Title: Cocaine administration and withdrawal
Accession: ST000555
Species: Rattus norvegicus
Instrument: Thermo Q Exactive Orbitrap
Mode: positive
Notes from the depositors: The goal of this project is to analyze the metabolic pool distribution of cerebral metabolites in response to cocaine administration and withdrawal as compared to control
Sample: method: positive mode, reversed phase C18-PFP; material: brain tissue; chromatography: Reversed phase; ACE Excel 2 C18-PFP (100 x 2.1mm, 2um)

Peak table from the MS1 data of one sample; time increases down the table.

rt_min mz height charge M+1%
1.90 553.1 4.5e4 1 24
1.90 436.2 3.4e4 - -
1.90 405.2 3.0e4 1 39
1.91 490.1 4.8e4 1 34
1.91 364.7 4.7e4 - -
1.91 606.9 4.3e4 - -
1.91 160.1 3.3e4 - -
1.91 629.4 3.2e4 - -
1.91 398.1 2.8e4 - -
1.91 478.9 9.4e4 - -
1.91 418.2 9.0e4 1 25
1.91 352.1 7.4e4 - -
1.91 637.9 4.4e4 - -
1.92 428.6 9.1e4 1 21
1.92 257.1 8.0e4 - -
1.92 384.8 6.3e4 - -
1.93 385.1 5.2e4 - -
1.93 362.1 3.8e4 - -
1.94 402.7 3.6e4 - -
1.94 343.2 9.8e4 - -
1.94 223.2 5.9e4 - -
1.94 536.2 4.7e4 - -
1.94 536.8 3.7e4 - -
1.94 503.9 2.8e4 1 41
1.95 342.8 5.3e4 - -
1.95 226.2 4.3e4 - -
1.95 219.1 4.0e4 - -
1.95 382.2 3.8e4 1 41
1.95 212.1 9.7e4 - -
1.95 217.1 4.5e4 - -
1.95 246.2 3.5e4 - -
1.95 351.4 3.4e4 - -
1.95 298.1 3.1e4 - -
1.96 264.0 3.9e4 - -
1.96 176.2 3.6e4 - -
1.97 150.1 1.0e5 - -
1.97 249.3 9.4e4 - -
1.97 434.3 5.2e4 - -
1.97 165.0 4.6e4 - -
1.97 234.1 3.9e4 - -
